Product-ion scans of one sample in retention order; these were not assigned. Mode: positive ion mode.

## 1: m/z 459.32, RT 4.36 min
244.1029:3 327.3129:3 359.2892:3 362.2544:3 370.0334:4 378.2782:2 384.3946:3 397.3027:7 398.2890:3 399.1465:3 400.3011:3 413.1638:10 414.0857:9 415.2184:14 416.1107:3 423.0245:20 424.0289:6 440.3242:3 441.1141:100 442.1036:47 443.3406:3 450.7050:3

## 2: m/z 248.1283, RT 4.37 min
162.1713:1 188.1268:2 189.9763:2 202.0390:5 203.0269:2 203.9806:4 205.2314:2 205.9829:3 211.9404:2 216.0645:1 218.9125:1 220.1452:3 230.0583:100 231.0998:5 239.0199:2 248.1307:34

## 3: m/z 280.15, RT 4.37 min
138.0195:5 178.0015:5 182.0382:3 192.0689:5 194.1748:4 204.0923:3 205.0249:10 206.1899:5 208.1119:3 216.0824:6 218.1829:4 220.1506:6 222.0417:10 234.0814:19 235.2464:6 236.0982:11 237.0891:3 244.1109:5 248.1600:4 252.0868:6 262.0896:100 262.9871:16

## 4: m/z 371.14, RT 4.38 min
284.0737:3 291.1181:3 292.1291:2 295.0401:5 307.1818:5 309.1583:6 310.1236:3 311.0995:5 312.0897:3 325.1158:15 326.2440:7 327.0763:5 328.0526:3 334.1199:4 334.9994:11 335.9949:4 339.1393:8 343.0884:4 348.8591:2 352.1753:28 353.0305:100 354.0390:25

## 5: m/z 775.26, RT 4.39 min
367.3194:8 397.2532:12 420.2231:10 433.1463:8 434.1552:7 437.2544:12 443.2317:8 451.3167:8 459.2096:13 497.8781:12 557.0602:9 604.7015:17 641.4710:11 711.1202:8 714.0849:9 730.1465:35 731.1686:37 739.4072:33 740.2505:8 757.2645:100 757.7983:30 758.3636:15

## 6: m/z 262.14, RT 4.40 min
136.9245:6 173.9648:3 190.1773:7 198.0660:4 200.0676:5 202.1139:11 203.0275:9 205.8821:7 216.0331:32 216.9901:9 217.9700:23 219.1080:4 220.0732:16 226.0166:7 230.0481:5 233.0995:4 234.1243:9 240.9804:3 242.9968:5 243.9677:100 244.9895:22 247.1409:6

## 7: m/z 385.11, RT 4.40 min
250.9003:2 282.1627:1 305.0831:4 313.0636:2 320.9744:5 322.2052:3 323.0086:6 324.0731:2 325.0373:5 326.0953:2 339.0587:15 340.1182:4 341.0902:10 342.1508:2 349.1463:9 350.1404:3 354.0573:2 357.1310:3 363.2751:2 366.0923:5 367.0161:100 367.9793:18

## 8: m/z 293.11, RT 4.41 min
128.0184:4 189.1559:2 205.1140:2 219.1326:2 229.9800:3 231.1373:5 232.0996:5 233.0988:4 246.1846:5 247.0820:8 248.1695:8 249.1147:19 256.1534:4 256.9998:4 263.1843:2 264.2290:2 265.1888:7 274.0078:49 275.0953:100 276.0302:15 277.1284:3 283.9195:4

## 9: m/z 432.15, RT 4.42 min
174.1080:2 301.1017:2 341.1863:3 352.2297:3 354.0606:2 359.1854:3 368.1224:3 369.1055:5 370.2020:7 372.0694:3 379.0345:3 385.4207:4 386.1945:10 387.1916:14 388.0326:17 389.2341:7 395.3536:3 396.0988:11 396.9798:24 413.1675:15 414.0726:100 415.1279:59

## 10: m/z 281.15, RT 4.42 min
138.0555:2 177.1304:3 193.0795:7 194.0731:3 206.1370:4 207.1046:3 217.1028:2 218.1466:3 218.9097:5 221.0156:4 222.0150:7 223.1315:5 235.0668:18 236.0714:6 237.0886:16 238.1554:4 245.0134:8 252.9569:5 262.2101:5 263.0898:100 264.0970:20 271.7956:2

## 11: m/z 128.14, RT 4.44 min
58.9777:2 68.9636:4 72.0311:6 82.9760:59 83.9558:3 85.0023:4 85.9837:6 86.8961:3 100.0727:9 100.9878:7 106.0767:2 110.0024:15 110.9745:100

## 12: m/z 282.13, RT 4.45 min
149.1195:4 150.9121:3 166.2164:3 191.1338:10 194.0810:9 196.0214:4 218.0545:5 219.9943:5 222.0950:17 223.0658:6 224.0246:12 229.1902:4 236.1074:51 236.9868:12 238.0935:6 240.0855:7 246.0096:9 252.1527:3 254.0382:7 263.0756:11 264.1032:100 265.0781:13

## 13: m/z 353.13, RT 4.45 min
218.1582:2 248.2473:2 267.0634:2 278.2230:2 289.0639:5 290.0511:3 291.1322:6 292.2067:4 293.1179:4 294.0653:2 306.2902:4 307.2049:13 308.1729:5 309.1376:8 310.0801:5 317.0826:8 318.0715:2 323.1008:2 334.1176:15 335.1237:100 336.0857:18 344.4164:4

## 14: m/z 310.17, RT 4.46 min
164.1772:2 180.0890:6 188.0219:2 194.0568:2 220.1330:3 232.1935:3 236.1209:2 246.1170:3 248.1796:6 249.2149:3 250.1987:7 252.1739:3 264.1061:18 265.0585:7 266.1235:16 274.0558:14 278.2392:3 281.8094:3 291.1474:3 292.0464:100 293.0373:23 310.1655:21

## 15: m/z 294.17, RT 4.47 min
123.9834:4 140.0578:4 204.0132:4 208.1194:15 216.0630:6 218.1047:4 220.1047:7 222.1099:3 232.0679:11 232.9948:9 234.0802:12 248.1294:14 249.1204:6 250.1190:16 252.1751:4 258.0250:5 259.0320:4 262.0031:5 266.2412:4 276.1038:100 277.1605:35 285.0502:10

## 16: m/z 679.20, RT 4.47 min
254.1633:6 275.2000:4 383.1742:5 401.2685:8 411.1885:8 440.2439:4 510.0810:5 587.2345:5 589.8008:11 598.5334:10 607.1994:7 615.9779:10 633.9363:13 634.9100:13 635.4240:5 641.9589:7 643.0853:19 656.2682:6 659.9885:8 661.0113:100 661.6342:8 662.1882:13

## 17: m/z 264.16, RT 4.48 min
109.9926:3 150.0062:7 158.0290:3 189.9425:5 192.1422:3 200.1156:5 202.0615:6 204.0268:12 205.1275:3 206.0531:3 208.0929:3 218.0336:18 219.1558:5 220.0985:25 220.9923:4 222.1801:3 227.9931:9 232.0065:7 234.1469:3 236.1751:11 246.0997:100 247.0051:17

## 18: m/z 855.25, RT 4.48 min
305.7339:14 359.1486:15 391.4264:10 394.6743:16 432.3635:13 450.8625:20 499.3035:16 537.9503:14 543.5652:15 591.4255:11 596.1559:15 659.2971:15 714.3258:20 744.8838:22 747.2770:10 792.7483:11 800.0356:11 808.2629:15 809.3967:15 811.2938:20 836.7366:55 837.3881:100

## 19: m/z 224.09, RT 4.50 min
102.1024:20 106.9938:5 109.9952:3 120.9926:3 147.9955:35 149.0694:15 149.9531:68 163.0231:4 164.0412:10 164.9453:7 178.0979:19 179.1184:5 180.1373:14 182.0350:7 183.0486:6 188.1879:6 195.1747:3 195.9315:5 205.0731:28 206.0154:100 207.0575:11 209.1593:13

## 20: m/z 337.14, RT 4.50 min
219.0802:3 247.1780:2 257.0836:2 266.1479:2 273.1297:2 274.0676:3 275.2207:7 276.2330:3 277.1504:4 279.1740:3 290.1911:3 291.0848:11 292.0872:8 293.1581:13 301.0479:7 302.2415:3 305.1142:2 307.3394:2 309.0982:2 318.1537:13 319.0935:100 320.1132:20

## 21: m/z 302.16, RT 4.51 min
148.0265:3 155.8839:3 188.0340:3 213.0688:6 227.2398:4 228.0635:4 240.1933:7 241.0426:5 242.0316:7 244.2564:7 248.0850:4 256.1928:15 257.0522:7 258.1080:18 259.0574:6 265.9726:15 266.9461:6 274.1372:6 281.2190:5 283.1888:8 284.0992:100 285.0851:31

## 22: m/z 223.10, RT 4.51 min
72.8932:9 87.9887:5 101.9850:30 102.9453:9 129.9752:6 146.8497:4 148.0065:100 148.9700:49 162.0441:5 163.0042:14 165.1053:4 177.0556:19 178.0554:5 179.0300:7 180.0607:12 181.0830:9 194.1583:4 195.0637:8 204.0035:19 205.0706:79 206.0764:9 209.1164:4

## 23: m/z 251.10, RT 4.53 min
138.0986:3 146.0332:4 163.0595:2 171.1689:3 179.0186:2 189.0693:4 190.0958:7 191.0569:6 192.0321:3 204.0358:5 204.9819:12 206.1253:6 207.0751:12 207.9500:3 214.2021:2 215.0131:9 222.0161:2 223.0840:7 232.0121:67 233.0669:100 234.0367:8 241.8668:3

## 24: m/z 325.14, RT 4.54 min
165.0848:2 212.2347:2 219.1404:2 235.1526:3 244.9860:2 246.1560:3 253.1769:3 263.1285:9 264.0839:2 265.1192:4 268.0788:32 269.1097:25 279.0742:14 281.0818:11 282.2540:2 289.0358:10 293.1186:6 297.2862:4 307.0669:100 308.0539:20 315.8090:3 316.7290:2

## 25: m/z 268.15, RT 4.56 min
121.0144:2 152.1354:2 165.9884:2 167.9827:4 176.1878:2 182.0867:2 194.1781:5 196.1059:3 204.1207:8 208.0210:19 210.1398:2 212.0506:6 222.1664:13 223.1647:6 224.1529:6 226.1391:3 232.1712:6 233.1129:3 239.2864:2 240.1265:8 250.1131:100 251.1274:11

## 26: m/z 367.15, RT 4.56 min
237.1658:2 260.1334:3 287.1152:3 293.0170:3 305.1227:5 306.1442:8 307.1951:3 312.9935:3 320.1518:3 321.0883:11 322.1673:4 323.0712:11 324.0633:7 330.0970:4 331.1486:13 332.2658:5 334.9500:3 338.1529:3 339.0656:3 348.1107:23 349.0109:100 350.0545:21

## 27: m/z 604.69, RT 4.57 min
382.8628:5 429.4276:5 505.4977:6 514.2783:7 522.2266:9 523.1166:7 538.4501:5 540.2304:9 542.1094:8 544.0389:5 553.3746:5 559.2472:12 560.1363:17 560.9802:22 563.6959:5 568.1188:9 569.0503:43 572.4700:5 577.1589:5 586.0767:100 587.1235:75 587.8118:8

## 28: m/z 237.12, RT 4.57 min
123.9342:4 135.0141:3 154.8692:2 163.1867:3 165.0100:3 175.1005:5 177.1080:6 178.0698:6 179.0042:2 180.2260:2 181.0658:7 191.0345:17 192.1431:4 193.0343:14 194.0775:2 195.0321:4 201.1459:5 209.1322:10 212.8643:2 216.2471:2 219.0459:100 220.0127:22

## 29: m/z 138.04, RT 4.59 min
68.9298:3 92.9740:1 94.9939:1 95.9263:71 96.8879:3 108.9908:2 109.9804:100 110.8946:3 119.9521:6 120.8926:3

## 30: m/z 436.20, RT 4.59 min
222.1035:100 223.0785:12 304.1497:8 336.2801:4 356.2556:5 364.2227:25 365.2360:6 374.2138:4 376.1655:6 382.9302:5 389.3609:6 390.1863:5 391.0997:9 392.0699:14 393.0857:4 400.1138:12 401.0010:14 408.1976:30 409.2073:8 417.1479:8 418.0247:94 419.0655:38

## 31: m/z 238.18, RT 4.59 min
138.1652:3 152.0858:3 153.9710:2 162.1354:1 164.1150:3 165.9188:1 176.0944:3 178.0196:4 179.0564:2 180.0448:3 182.0266:2 186.8278:2 192.1154:10 193.0628:1 194.0831:4 196.1855:4 202.1646:3 205.9148:2 208.1196:2 210.0667:6 220.0511:100 221.1028:5

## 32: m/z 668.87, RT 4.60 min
298.1714:12 318.0275:11 368.2307:11 390.9795:10 430.7037:13 520.3254:11 521.7397:14 592.0569:10 604.1744:10 606.0712:34 609.1828:17 622.8863:26 624.2131:47 625.1757:25 632.3146:17 633.1802:17 634.1692:11 636.1815:11 649.5275:14 650.1252:100 651.0891:83 659.2336:16

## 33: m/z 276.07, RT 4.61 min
138.0686:5 188.0942:5 202.0591:7 203.0790:5 204.2264:6 212.0844:6 214.1083:9 216.0315:19 216.9909:12 230.1766:25 231.0443:10 232.1508:26 234.2094:6 240.1117:7 241.1030:5 244.0725:5 245.9909:5 247.1010:8 248.1812:23 257.0936:21 258.1268:100 259.0511:13

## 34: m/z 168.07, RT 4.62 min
94.8949:3 95.9941:1 98.0916:3 98.8861:1 107.8966:2 108.9993:2 109.9621:1 111.9973:4 122.0665:4 123.0268:1 124.0546:3 124.8999:2 125.9044:100 126.8302:2 136.0462:3 138.0384:3 139.9793:11 149.9432:32 150.9783:5

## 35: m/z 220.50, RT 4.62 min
123.9029:9 139.0996:5 147.0667:6 149.0568:6 150.1358:5 160.0799:8 161.0373:7 161.9906:5 163.8986:7 164.9580:5 174.0056:38 175.0650:17 176.0073:10 177.0801:15 177.9862:25 178.8399:8 192.0538:24 192.9542:14 201.9927:100 202.9952:59 204.0580:11 205.0299:9

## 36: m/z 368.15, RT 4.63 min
286.2416:3 288.0200:2 289.1896:3 295.0768:2 304.2064:2 306.1895:9 307.1234:4 308.0945:6 309.3451:4 311.3289:2 322.0289:12 323.1382:8 324.0977:12 325.1320:3 331.1823:2 332.0306:12 333.1114:4 340.2255:5 349.1237:17 350.1033:100 351.0168:24 358.7086:2

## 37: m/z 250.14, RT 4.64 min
86.0538:4 119.0842:4 160.1677:2 164.0748:2 165.1013:3 176.1206:3 186.1345:2 188.1590:3 189.1034:3 190.0390:6 191.0090:3 192.0967:2 204.0839:15 205.0732:4 206.1207:10 207.0972:3 208.2381:6 214.0166:5 222.1817:9 231.1746:4 232.1029:100 232.9521:36

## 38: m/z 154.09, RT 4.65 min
69.8888:2 72.0775:5 80.8791:6 82.9064:2 83.9720:3 85.9874:5 94.9425:8 95.9654:4 97.1152:3 98.0608:6 108.1158:7 108.8900:9 109.9736:9 111.0111:15 111.9170:75 113.0071:7 122.0578:3 126.0293:49 127.1052:7 135.9870:100 137.0591:17 141.9056:2

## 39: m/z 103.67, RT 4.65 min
57.0833:1 57.9409:46 59.0128:16 60.9210:23 61.9265:5 69.9957:14 70.9591:6 71.8797:11 73.0381:14 74.9585:15 76.0415:14 84.9945:87 85.9497:100

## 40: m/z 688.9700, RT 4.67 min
377.4240:9 484.8247:19 504.5867:10 542.4712:13 548.4415:10 553.3185:12 601.1121:12 611.6013:12 628.3425:10 634.8476:20 641.9803:12 643.4387:11 645.2529:19 652.1840:15 652.9175:37 661.0418:11 666.6278:10 669.5753:15 670.1841:100 671.0546:99 672.0425:32 678.8626:11

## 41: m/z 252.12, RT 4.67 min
164.1640:2 166.1724:1 167.9370:1 172.0448:5 178.0925:2 178.9376:3 180.0632:2 190.2273:2 191.9839:4 193.1496:2 206.0430:6 207.0524:4 207.9798:6 209.1637:2 210.0045:2 216.0094:2 222.2114:2 223.1809:1 224.1348:4 233.1571:11 234.0699:100 234.9899:8

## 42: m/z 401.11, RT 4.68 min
284.7757:3 298.3227:2 312.2076:3 321.0496:4 322.9201:2 328.1593:2 337.2793:6 339.0937:7 340.1390:3 342.0569:4 347.0273:2 354.0865:3 355.0421:14 356.1707:3 357.0415:15 364.2650:4 365.0797:15 365.9008:4 369.0962:3 382.2514:9 383.0611:100 384.0770:17

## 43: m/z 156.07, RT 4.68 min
59.9456:2 72.8797:2 73.9989:2 83.9395:1 85.9561:25 95.1119:2 95.9393:11 97.1255:5 100.0501:4 109.9668:29 110.8479:5 111.9863:5 112.9746:2 113.9431:100 114.9542:1 120.0453:1 124.0198:5 125.8452:1 128.0624:45 129.1492:4 137.9519:75 139.0165:12

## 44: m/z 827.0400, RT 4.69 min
376.0734:18 432.0997:17 438.3057:17 501.3073:21 504.5964:27 538.6935:18 589.2373:29 658.4874:27 690.4875:41 740.6378:26 747.1276:30 764.2209:51 765.3358:40 772.5784:25 783.0548:20 784.3645:41 791.0606:19 794.3024:21 796.4976:21 808.2795:36 809.1158:100 809.6523:16

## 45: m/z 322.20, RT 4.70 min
122.0401:6 123.0162:9 136.0754:4 192.1209:36 208.0432:21 232.1033:2 242.0392:2 248.9600:2 258.1518:5 260.1117:8 261.0709:4 262.0645:4 264.1931:3 276.0919:16 277.0233:6 278.1084:11 279.1848:3 286.0167:8 287.0958:5 294.2221:10 304.1624:100 305.0633:27

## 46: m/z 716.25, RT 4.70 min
325.8148:5 370.0404:6 385.8048:5 444.4312:5 501.1397:6 527.0692:5 583.2332:5 586.9471:4 590.5999:4 612.7359:4 627.0314:4 634.1584:7 634.8840:4 645.0726:5 662.1058:9 672.0355:30 680.1465:5 680.8652:10 692.3900:4 698.1220:100 699.0887:7 706.8439:4

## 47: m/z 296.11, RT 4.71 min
192.1302:3 196.1492:3 206.1367:4 208.1830:5 217.2007:4 224.0895:4 231.9915:96 234.2436:7 235.1434:4 236.0519:11 249.0937:5 250.0604:77 251.1104:8 251.9908:13 252.9927:3 254.1948:4 260.0514:10 266.1405:4 268.2428:5 277.1233:22 278.0136:100 279.1409:20

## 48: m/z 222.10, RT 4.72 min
83.9443:2 87.9227:4 101.9856:27 104.9401:3 116.0622:6 129.9474:6 146.9381:5 147.9590:100 158.0010:3 161.9750:4 163.0480:4 164.0468:4 176.0514:21 177.0074:4 177.8855:4 179.9088:10 190.2026:2 194.0145:6 203.0106:9 204.0239:69 205.0902:7 212.8337:3

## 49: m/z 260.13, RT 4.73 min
146.1372:6 160.1358:4 168.1259:4 170.1285:5 186.0296:8 187.9717:4 196.1211:22 198.0565:13 199.1400:3 200.0325:5 202.2460:3 214.0537:28 215.0843:12 216.0660:10 217.1879:4 224.0460:8 225.1344:4 231.1376:5 232.0794:9 241.0991:10 242.0877:100 243.1809:15

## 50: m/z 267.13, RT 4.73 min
127.8692:2 136.9763:3 139.0001:3 153.8783:3 177.0995:2 180.1648:3 181.0829:7 192.9841:5 195.0602:3 199.2037:3 205.1841:5 207.0532:4 221.0046:19 223.0447:17 225.0816:6 231.0849:10 235.1741:2 237.1054:2 239.1686:8 249.0589:100 250.1348:22 258.1423:3

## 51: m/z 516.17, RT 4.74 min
427.3152:5 430.1992:2 436.2881:3 438.2647:3 452.2540:3 453.2872:7 454.1906:6 457.1179:3 462.0984:7 463.0994:10 469.9071:3 472.2693:11 473.0718:3 480.1194:23 480.9749:25 484.2172:2 486.7374:2 489.3672:3 497.2176:11 498.1542:100 499.0622:48 506.6891:2

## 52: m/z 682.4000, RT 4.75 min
369.3190:12 386.2451:8 393.0793:19 437.5141:6 444.4198:6 478.4518:9 506.4241:7 594.3858:6 600.3397:7 619.2022:6 620.9354:14 624.6724:9 633.9770:7 636.2386:7 637.2399:11 638.2701:29 639.3352:10 663.5944:14 664.1061:100 664.6702:10 665.2659:40 672.7673:6

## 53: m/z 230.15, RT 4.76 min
95.8942:2 97.8794:13 110.1010:2 111.8552:2 115.9921:5 125.9710:100 142.1181:2 167.9832:3 169.9208:9 171.0350:4 172.0899:2 184.1214:7 185.9595:2 187.0802:3 188.0952:8 194.1533:6 197.9546:7 202.0062:16 209.9935:3 212.0019:78 212.9422:7 216.8278:2

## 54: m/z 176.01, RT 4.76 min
86.0816:5 88.8619:2 97.9064:2 110.9985:2 115.9988:14 118.8367:4 127.0236:4 130.0188:54 130.9605:7 132.0962:9 133.0288:7 134.1213:11 134.9156:4 135.9784:3 140.0115:4 147.1269:3 148.0250:48 149.1651:3 156.9853:3 157.9850:100 159.0874:25 161.0658:6

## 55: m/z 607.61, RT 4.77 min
257.9999:6 356.0041:6 429.3636:7 437.3093:6 475.3643:5 503.3082:5 518.2256:10 519.0405:9 520.7328:8 532.9697:7 545.1713:11 560.7811:11 562.3139:8 563.1472:23 564.1478:8 568.9940:7 571.0939:10 571.6659:9 572.2534:15 589.0441:100 590.0430:61 590.7926:11

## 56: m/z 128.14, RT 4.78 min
55.0299:2 58.9280:6 60.0272:2 71.9122:13 81.8909:2 82.8848:39 84.8879:6 85.8711:9 86.9586:4 99.8842:8 100.9244:11 109.9361:21 110.9622:100

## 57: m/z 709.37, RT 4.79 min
263.1535:10 282.9497:10 308.0446:15 342.9271:17 346.2606:30 368.8505:10 387.1835:9 432.1689:14 480.0532:14 509.1017:11 611.4014:11 616.7297:20 641.5651:48 645.1187:10 655.6556:27 665.2416:40 672.3422:14 674.5429:11 679.6733:17 690.9855:100 691.5421:30 692.3009:22

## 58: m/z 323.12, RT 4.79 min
121.9734:9 123.0302:9 124.0121:6 136.0475:3 192.1893:44 193.2422:26 205.1553:3 210.2427:4 211.1842:3 261.0589:12 277.0489:13 279.0847:7 281.1118:3 287.0439:6 292.0254:7 293.1588:2 294.1642:7 295.1600:7 304.2496:14 305.0386:100 306.1166:13 313.6925:4

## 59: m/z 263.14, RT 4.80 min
111.9466:2 164.1730:4 174.1477:2 175.0679:2 177.8698:2 190.1138:3 200.1770:5 201.2478:5 203.1073:4 204.1945:4 207.1901:2 217.1440:13 219.0616:6 220.1822:7 221.0318:6 227.1812:7 231.0252:5 232.9998:6 235.1865:15 244.1269:6 245.1007:100 246.1051:17

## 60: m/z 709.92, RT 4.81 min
271.9900:8 295.2439:9 296.2874:13 315.1257:13 350.2288:7 427.2277:8 440.4189:14 452.0768:10 457.8046:10 507.0086:10 515.8685:9 527.1293:14 594.6279:15 621.1727:19 666.2015:12 673.1879:24 674.1204:12 681.2353:8 691.2254:70 692.1159:100 693.2853:10 701.1956:32

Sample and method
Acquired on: 7T LTQ FT Ultra, Thermo Fisher Scientific
Study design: Dissolved organic matter in reef seawater was profiled to test how sponge metabolism changes its composition. Seawater entering (inhalant) and exiting (exhalent) two Caribbean sponge species was compared with off reef seawater.
Method: reverse phase LC, positive ESI, FT-ICR
Run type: pooled QC
Data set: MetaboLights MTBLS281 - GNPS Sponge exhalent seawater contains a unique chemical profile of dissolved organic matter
